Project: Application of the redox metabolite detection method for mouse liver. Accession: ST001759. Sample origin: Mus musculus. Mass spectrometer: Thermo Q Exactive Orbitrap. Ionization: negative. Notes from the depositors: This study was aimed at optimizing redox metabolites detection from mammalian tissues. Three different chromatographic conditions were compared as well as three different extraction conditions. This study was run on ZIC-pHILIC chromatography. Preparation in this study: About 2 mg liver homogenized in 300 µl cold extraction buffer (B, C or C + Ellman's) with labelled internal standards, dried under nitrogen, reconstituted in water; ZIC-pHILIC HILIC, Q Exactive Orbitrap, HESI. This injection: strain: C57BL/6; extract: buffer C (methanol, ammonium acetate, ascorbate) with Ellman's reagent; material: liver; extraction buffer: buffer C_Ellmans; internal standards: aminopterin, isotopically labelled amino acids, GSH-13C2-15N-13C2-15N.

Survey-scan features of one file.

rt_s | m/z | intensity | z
6 | 294.831 | 3.8e4 | -
8 | 143.036 | 2.4e4 | -
8 | 132.057 | 2.4e4 | -
11 | 95.025 | 2.3e4 | -
12 | 141.056 | 2.4e4 | -
14 | 109.942 | 2.8e4 | -
15 | 96.977 | 9.4e4 | -
15 | 93.001 | 2.7e4 | -
17 | 184.938 | 3.1e4 | -
18 | 89.024 | 2.9e5 | -
18 | 103.040 | 2.9e4 | -
20 | 145.087 | 2.4e4 | -
21 | 216.854 | 1.7e5 | -
21 | 294.831 | 1.1e5 | -
21 | 127.040 | 2.7e4 | -
21 | 158.036 | 2.6e4 | -
27 | 105.056 | 3.1e4 | -
29 | 156.942 | 2.5e4 | -
33 | 131.071 | 2.6e4 | -
33 | 157.051 | 2.4e4 | -
33 | 123.009 | 2.4e4 | -
35 | 156.942 | 2.6e4 | -
35 | 125.061 | 2.6e4 | -
35 | 165.031 | 2.4e4 | -
38 | 273.883 | 3.0e4 | -
38 | 143.035 | 2.6e4 | -
41 | 159.894 | 2.5e4 | -
41 | 199.134 | 2.5e4 | -
44 | 192.911 | 2.9e4 | -
46 | 137.941 | 2.7e5 | -
46 | 163.077 | 2.4e4 | -
49 | 89.024 | 2.7e5 | -
49 | 146.036 | 2.4e4 | -
50 | 121.030 | 3.4e5 | -
52 | 272.883 | 9.5e4 | -
52 | 166.015 | 3.3e4 | -
52 | 105.056 | 2.5e4 | -
52 | 112.961 | 2.5e4 | -
53 | 125.097 | 2.4e4 | -
55 | 159.067 | 2.7e4 | -
